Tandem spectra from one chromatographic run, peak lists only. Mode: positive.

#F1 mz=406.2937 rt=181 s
(88.1104,25), (88.1180,25), (102.1313,40), (143.1547,64), (248.1499,21),
(266.1709,333), (283.2573,275), (283.2785,67), (323.2074,191), (346.0178,136),
(389.3309,157), (406.2900,1000)

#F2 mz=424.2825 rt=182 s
(59.0621,9), (89.0627,13), (96.9906,27), (133.0901,24), (172.1011,12),
(177.1137,16), (195.1073,16), (214.9950,9), (222.1288,44), (225.1238,18),
(236.1512,9), (237.1504,256), (239.1482,118), (266.1497,94), (280.1574,10),
(295.1146,10), (310.1375,21), (323.2099,11), (365.2160,23), (378.2682,46),
(389.3198,17), (389.3441,17), (407.2279,9), (407.2786,6), (407.3457,99),
(422.2651,103), (424.2816,1000)

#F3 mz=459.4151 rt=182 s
(74.0979,854), (88.1113,33), (97.0762,69), (459.4094,1000)

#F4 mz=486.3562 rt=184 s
(59.0654,15), (88.1134,281), (100.1126,84), (101.1109,63), (102.1300,12),
(339.2808,7), (399.2722,62), (405.3261,16), (426.3335,54), (426.3567,24),
(451.3849,74), (469.3665,59), (486.3592,1000)

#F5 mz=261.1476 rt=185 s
(88.1179,81), (98.9781,1000), (99.9856,145), (140.0053,325), (141.0048,488),
(141.0372,86), (141.0510,34), (158.9915,146), (159.0346,599), (160.0002,329),
(160.0390,201), (178.0600,154), (201.0983,287), (243.1199,135), (261.1473,70)

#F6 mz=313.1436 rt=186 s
(65.0395,48), (91.0561,966), (126.0953,25), (149.0242,1000), (187.0262,30),
(205.0851,294), (212.1508,43), (239.0694,46), (253.2565,35), (271.1908,37),
(271.9409,24)

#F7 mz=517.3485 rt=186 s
(135.0654,97), (193.0476,900), (245.1587,262), (347.2942,156), (383.2572,164),
(399.1786,250), (434.2361,348), (457.3049,626), (473.3529,1000), (473.4109,182),
(482.0873,92)

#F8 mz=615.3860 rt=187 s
(199.0199,63), (245.2293,32), (246.2329,93), (254.2581,33), (263.2358,58),
(264.2391,41), (264.2525,36), (279.2287,25), (280.2384,22), (281.2490,278),
(282.2518,235), (299.2611,66), (300.2628,74), (317.2694,194), (318.2714,265),
(319.2303,26), (335.2130,27), (378.4006,23), (439.3667,25), (555.2709,28),
(555.3557,40), (562.4691,28), (562.4917,180), (580.4967,357), (597.4085,50),
(597.4977,32), (598.5128,398), (615.3945,1000)

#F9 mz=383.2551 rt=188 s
(309.2101,71), (323.2248,1000), (324.2311,33), (341.2376,31), (383.2536,762)

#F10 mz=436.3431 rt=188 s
(57.0732,16), (71.0903,27), (113.1342,41), (113.1452,15), (127.0199,26),
(149.0223,491), (165.0231,26), (165.0336,12), (167.0338,114), (183.9550,31),
(261.1453,37), (279.1592,23), (353.2245,39), (367.2756,79), (391.2836,558),
(401.3396,46), (418.3455,19), (419.3594,56), (436.3390,1000)

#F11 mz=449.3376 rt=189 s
(59.0631,244), (84.0820,25), (104.9944,74), (315.2220,86), (367.2815,1000),
(372.1069,25), (389.2628,338), (414.3367,21), (431.3835,21), (432.3417,32),
(449.3378,446)

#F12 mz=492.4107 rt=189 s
(100.1152,43), (102.1284,175), (251.0481,151), (307.1102,270), (320.3492,32),
(325.2350,56), (362.0329,25), (363.1692,816), (367.2994,26), (381.0535,52),
(411.0992,113), (411.3184,27), (419.2300,528), (432.1908,70), (433.2661,28),
(457.1760,48), (457.3646,72), (475.1837,78), (475.2973,1000)

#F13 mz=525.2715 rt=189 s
(184.0755,119), (213.0100,41), (367.2710,121), (391.2076,83), (391.2228,205),
(405.2307,839), (405.2624,28), (465.2499,1000), (525.2754,461)

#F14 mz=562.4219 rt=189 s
(88.1127,37), (104.1088,20), (165.0942,5), (218.1357,9), (431.2524,22),
(435.3361,18), (502.3089,33), (503.1982,43), (504.1833,10), (504.3062,14),
(509.2556,14), (527.4022,10), (544.4609,10), (562.4180,1000)

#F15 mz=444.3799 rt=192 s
(59.0632,485), (100.1131,13), (309.2096,21), (310.2118,64), (323.2275,22),
(324.2305,107), (384.2519,38), (384.2849,10), (427.3066,17), (427.3777,12),
(444.3814,1000)

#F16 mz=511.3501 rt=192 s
(59.0621,145), (184.0779,10), (331.2189,28), (367.2978,11), (368.2858,29),
(451.2568,24), (451.2703,36), (467.2126,41), (511.3551,1000)

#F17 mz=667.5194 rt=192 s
(309.2120,218), (323.0907,10), (323.2300,158), (353.2454,5), (367.2891,8),
(383.2463,44), (563.2578,23), (607.3190,14), (607.4164,14), (607.4685,14),
(607.4966,104), (608.4987,7), (650.4445,7), (665.2285,7), (667.5201,1000)

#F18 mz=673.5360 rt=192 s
(328.3272,21), (329.2430,1000), (367.2818,195), (389.2582,34), (389.2726,51),
(613.4145,39), (613.4890,43), (673.5359,784)

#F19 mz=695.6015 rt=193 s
(350.3059,111), (351.3098,1000), (367.2813,21), (580.5347,82), (635.4406,34),
(635.4839,22), (695.5988,274)

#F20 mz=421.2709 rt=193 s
(59.0608,20), (88.1119,49), (112.9988,342), (139.0089,51), (151.0688,32),
(169.0260,1000), (170.0905,34), (185.0757,36), (257.0098,28), (300.9937,53),
(321.1476,62), (326.0414,47), (338.2252,144), (339.2047,96), (361.1006,66),
(385.2850,68), (404.2306,52)

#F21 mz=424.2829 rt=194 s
(88.1136,14), (89.0609,32), (96.9953,38), (109.9998,34), (133.0878,25),
(184.0719,18), (194.0897,21), (222.1245,40), (236.1435,16), (237.1496,478),
(239.1428,74), (239.1559,18), (265.1430,22), (266.1530,100), (282.1544,26),
(310.1405,42), (323.2267,361), (337.2182,87), (341.2138,19), (364.2212,13),
(364.2656,19), (366.2091,13), (378.2638,26), (378.2899,20), (383.2366,53),
(407.2855,14), (407.3453,66), (424.2841,1000)

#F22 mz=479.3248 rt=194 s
(59.0629,251), (88.1134,795), (89.1167,187), (417.2538,27), (443.3473,21),
(461.2126,38), (461.3698,27), (461.3996,55), (479.3243,1000)

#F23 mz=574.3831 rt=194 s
(88.1157,8), (104.1070,18), (121.0968,9), (189.1289,12), (277.2141,45),
(279.2376,34), (317.2416,8), (319.2584,8), (369.3369,42), (415.3576,8),
(445.2233,13), (462.9996,8), (463.0243,16), (469.3626,17), (471.2780,12),
(473.3645,8), (487.3746,15), (514.2546,9), (515.3126,374), (539.4480,18),
(556.4294,21), (556.4483,20), (557.4564,273), (574.3851,1000)

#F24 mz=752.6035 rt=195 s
(184.0711,203), (220.1579,20), (221.1734,401), (222.1824,32), (236.1582,25),
(249.1706,36), (250.1800,248), (266.1713,166), (294.1580,22), (362.3106,177),
(367.2690,21), (367.2849,36), (391.2953,53), (407.3339,22), (408.3096,1000),
(574.4001,26), (689.4899,35), (692.3762,36), (752.6031,330)

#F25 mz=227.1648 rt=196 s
(55.0566,141), (67.0736,89), (69.0753,169), (79.0599,144), (81.0689,97),
(84.0791,124), (86.0618,75), (92.0608,234), (95.0870,79), (97.1034,107),
(117.0679,146), (126.0909,417), (128.1120,122), (132.0939,93), (143.1568,375),
(144.1579,162), (149.0926,99), (167.0834,105), (174.1343,260), (182.1326,110),
(185.0938,166), (192.1482,206), (199.1897,76), (209.1578,78), (209.1761,274),
(210.1819,1000), (210.1934,157), (211.1230,118)

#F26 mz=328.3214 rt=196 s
(59.0682,6), (62.0609,10), (71.0882,28), (88.1123,112), (89.1136,40),
(98.9867,113), (102.1309,51), (109.0982,35), (119.0878,37), (146.9214,41),
(154.0754,42), (168.0591,87), (171.1452,33), (215.0312,12), (216.0236,74),
(216.0362,12), (241.1530,91), (275.2750,42), (293.2034,43), (293.2783,43),
(311.1654,178), (311.2096,30), (311.2876,226), (311.3080,15), (328.3192,1000)

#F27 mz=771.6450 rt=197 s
(131.0820,70), (163.1521,117), (173.1353,58), (175.1481,160), (181.1596,55),
(184.0734,143), (185.0758,42), (191.1349,202), (193.1552,61), (208.1698,88),
(209.1552,84), (209.1778,113), (211.1691,59), (227.1556,128), (228.1979,251),
(244.1940,533), (278.2212,34), (381.1338,60), (386.3136,40), (386.3330,127),
(413.2678,563), (449.3204,43), (711.2996,190), (711.3561,245), (711.4991,54),
(753.4951,112), (753.5327,47), (771.6472,1000)

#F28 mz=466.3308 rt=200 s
(74.0980,74), (76.0796,30), (88.1122,37), (169.0263,24), (207.0347,64),
(209.0308,41), (223.0671,81), (225.0592,53), (239.1481,29), (257.9233,25),
(301.9569,27), (343.0111,76), (365.2206,53), (379.2306,30), (403.3482,44),
(406.2418,50), (413.3245,38), (421.2654,57), (424.1855,26), (431.0805,93),
(431.3080,26), (431.3482,26), (431.3772,29), (448.3450,26), (448.3885,64),
(449.0980,67), (449.3719,90), (466.3279,1000)

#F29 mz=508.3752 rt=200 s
(88.1131,803), (118.0876,27), (118.1305,17), (191.1061,24), (421.2713,19),
(473.3855,17), (490.2603,17), (491.2817,17), (508.3760,1000)

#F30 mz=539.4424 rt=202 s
(59.0637,197), (503.4095,107), (539.4454,1000)

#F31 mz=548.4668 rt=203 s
(81.0721,56), (88.1110,23), (137.1366,49), (145.1033,40), (149.1327,31),
(158.1276,42), (207.1439,24), (209.1588,36), (215.1730,24), (223.1693,25),
(233.2236,115), (251.1998,214), (279.2325,274), (375.3243,32), (451.3408,53),
(488.3992,83), (489.2518,138), (489.2668,111), (507.2231,56), (513.4206,57),
(513.4418,94), (531.4421,935), (548.4594,1000)

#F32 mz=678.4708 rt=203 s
(184.0737,205), (362.2295,9), (580.5377,12), (617.1690,63), (617.2095,8),
(618.1766,278), (618.3602,16), (642.4603,21), (678.4674,1000)

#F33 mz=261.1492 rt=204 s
(54.9875,48), (82.9986,29), (98.9756,1000), (99.9797,279), (140.0008,198),
(140.9641,21), (141.0046,282), (141.0374,51), (141.0458,38), (158.9956,204),
(159.0326,270), (159.9039,68), (159.9673,41), (159.9973,68), (160.0058,36),
(160.0391,227), (177.0722,115), (200.0482,46), (200.0589,76), (201.0301,46),
(201.0680,311), (201.0960,61), (201.1366,61), (219.0882,53), (219.1497,80),
(220.0941,80), (220.1234,48), (244.1253,152)

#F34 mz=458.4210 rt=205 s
(59.0612,21), (88.1135,998), (151.1492,24), (281.2506,21), (285.1570,32),
(286.1732,49), (315.1853,34), (324.2344,29), (359.2885,45), (377.3556,65),
(395.3943,76), (397.2892,57), (398.2969,296), (398.3187,32), (413.3406,39),
(423.3388,30), (423.3693,82), (440.3096,20), (440.3644,30), (440.3821,30),
(441.3255,40), (441.3586,94), (441.3972,44), (458.4193,1000)

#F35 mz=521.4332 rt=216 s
(59.0631,185), (131.0840,9), (184.0741,16), (391.3703,5), (420.2271,28),
(438.2470,9), (445.3623,9), (461.3032,21), (463.3809,41), (503.3979,24),
(503.4278,9), (504.3172,18), (504.4060,18), (521.4287,1000)

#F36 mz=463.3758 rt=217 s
(84.0791,31), (88.1145,36), (125.0599,45), (167.0724,103), (229.1654,26),
(333.2794,31), (337.3492,118), (342.0249,79), (357.3488,49), (361.2562,33),
(375.2858,33), (380.2617,42), (381.2852,25), (381.3004,42), (385.3501,25),
(403.3526,29), (403.3628,87), (404.3299,26), (404.3711,69), (405.2400,34),
(417.3750,52), (428.3722,44), (445.3675,297), (445.4126,39), (446.1256,36),
(446.2268,27), (446.3684,90), (463.3762,1000)

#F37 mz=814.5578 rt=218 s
(184.0728,129), (413.2639,11), (414.2705,10), (755.4569,9), (796.5453,181),
(814.5551,1000)

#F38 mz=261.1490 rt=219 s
(54.9953,27), (59.0646,41), (82.9994,43), (88.1122,48), (98.9756,1000),
(99.9793,219), (99.9934,45), (101.9510,45), (102.1299,32), (139.0023,42),
(140.0013,346), (141.0062,265), (141.0410,130), (142.0347,37), (158.9965,208),
(159.0335,225), (160.0003,130), (160.0390,305), (177.0823,83), (200.0230,88),
(200.0572,111), (201.0668,421), (201.0957,92), (201.1096,38), (202.1177,38),
(216.1224,26), (226.1819,67), (243.1451,28)

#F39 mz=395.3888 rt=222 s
(59.0648,81), (83.0926,48), (88.1131,82), (107.0912,54), (113.1311,75),
(121.0992,58), (137.1306,82), (149.1425,64), (151.1461,86), (153.0303,65),
(185.1564,72), (191.1784,97), (195.1258,147), (209.1903,127), (254.1453,56),
(279.2744,147), (283.2629,118), (294.1410,90), (308.1991,62), (312.1944,387),
(335.2741,64), (350.3411,66), (359.3636,1000), (363.2906,50), (363.3382,134),
(377.3453,119), (377.3776,136), (395.3934,680)

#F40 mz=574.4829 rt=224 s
(81.0751,30), (135.1242,32), (149.1336,52), (159.1141,23), (171.1202,24),
(173.1328,34), (223.1702,28), (225.1661,22), (261.2157,18), (277.2156,242),
(279.2291,106), (279.2433,54), (296.2344,19), (301.2175,42), (302.2148,48),
(307.2632,26), (317.2478,40), (353.2756,21), (359.2874,49), (373.3252,29),
(383.3301,22), (387.3294,37), (427.3326,23), (521.4368,85), (539.4348,86),
(539.4563,65), (557.4541,794), (574.4787,1000)

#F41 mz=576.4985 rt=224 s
(95.0866,23), (123.1169,35), (137.1327,21), (173.1324,36), (181.1205,23),
(186.1584,20), (209.1536,25), (243.2097,36), (279.2321,437), (291.2248,35),
(349.3016,25), (361.3178,24), (375.3236,30), (447.3465,38), (449.3561,32),
(461.3677,66), (505.4426,27), (523.4503,69), (541.4576,207), (559.4684,1000),
(576.4930,739)

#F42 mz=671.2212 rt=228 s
(59.0628,139), (60.0702,5), (184.0795,6), (281.1681,5), (336.3229,16),
(413.2682,20), (599.4533,21), (609.2161,11), (609.2805,8), (611.3150,11),
(611.3875,48), (635.4088,16), (635.4477,27), (654.4723,6), (671.2194,1000)

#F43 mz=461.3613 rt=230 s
(84.0810,37), (89.0643,77), (125.0622,159), (153.0517,769), (193.0869,28),
(207.1373,88), (265.1735,99), (279.2026,34), (293.2094,139), (327.2327,37),
(335.2277,74), (335.2445,37), (363.2832,116), (374.2217,39), (378.1788,79),
(391.2910,40), (401.2708,122), (401.3499,244), (415.3347,83), (419.3504,1000),
(443.3671,448)

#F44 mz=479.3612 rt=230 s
(88.1136,1000), (89.1165,255)

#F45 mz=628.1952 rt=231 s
(207.0328,81), (223.0638,259), (241.0742,31), (266.9993,220), (281.0509,205),
(297.0822,77), (341.0194,195), (355.0704,973), (371.1017,1000), (389.1129,26),
(429.0869,176), (445.1199,303), (593.1576,84), (611.1691,56), (628.1949,657)

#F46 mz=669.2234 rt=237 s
(59.0635,181), (128.9503,28), (255.2963,18), (279.0824,32), (279.0951,134),
(279.1984,70), (319.2210,34), (413.2610,86), (534.1097,27), (547.1627,81),
(557.1786,36), (606.2070,38), (607.1196,146), (607.2586,28), (608.9589,38),
(609.3790,132), (609.4117,47), (611.3938,57), (616.1788,181), (631.4377,29),
(633.1631,53), (633.2052,29), (633.4094,72), (634.1716,58), (651.4335,29),
(651.4642,20), (652.1849,73), (669.2189,1000)

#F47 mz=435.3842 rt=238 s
(59.0624,40), (84.0824,93), (88.1138,259), (100.1145,38), (127.0853,77),
(155.0728,44), (184.0763,38), (292.1747,36), (293.1741,36), (308.2002,49),
(309.1992,74), (310.1438,49), (312.3010,117), (334.1487,64), (334.1779,64),
(347.2950,39), (352.1627,144), (352.1952,312), (352.2231,164), (375.2897,75),
(389.3754,55), (393.1468,42), (399.3598,77), (400.3255,49), (417.2033,50),
(417.2465,50), (417.3716,718), (435.3803,1000)

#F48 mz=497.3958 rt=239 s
(59.0632,230), (88.1111,15), (143.1581,6), (184.0680,11), (184.0792,9),
(283.1755,6), (284.1788,16), (314.2744,5), (372.1669,5), (377.2009,8),
(392.3167,11), (410.2244,7), (413.2602,7), (413.2789,26), (415.2481,6),
(415.2712,35), (420.3633,17), (439.2544,9), (441.3112,7), (444.4031,7),
(453.2565,17), (461.3314,6), (462.3649,18), (462.4025,17), (479.3941,12),
(480.3752,12), (480.4101,20), (497.3955,1000)

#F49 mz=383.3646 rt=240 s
(59.0626,1000), (67.0549,58), (88.1150,116), (93.0673,77), (102.1315,80),
(121.0672,78), (208.1769,102), (296.1614,244), (296.2185,61), (324.1961,96),
(341.1922,131), (365.3287,316), (366.1873,135), (366.2913,102), (383.3689,663)

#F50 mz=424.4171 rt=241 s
(83.0870,40), (88.1148,151), (89.0615,126), (100.1138,557), (102.1305,30),
(133.0857,77), (239.1460,1000), (281.1490,74), (325.2885,133), (337.2220,122),
(341.1609,137), (341.1848,164), (362.2748,84), (366.2021,28), (389.2149,58),
(406.3644,238), (407.3330,478)

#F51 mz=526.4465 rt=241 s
(88.1140,709), (102.1284,17), (177.1168,42), (178.0977,23), (327.2056,94),
(341.1793,116), (341.1906,21), (413.2603,47), (468.3813,50), (473.4258,25),
(473.4352,169), (491.4098,38), (491.4464,102), (526.4428,1000)

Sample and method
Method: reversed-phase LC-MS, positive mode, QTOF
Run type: pooled QC
Dataset: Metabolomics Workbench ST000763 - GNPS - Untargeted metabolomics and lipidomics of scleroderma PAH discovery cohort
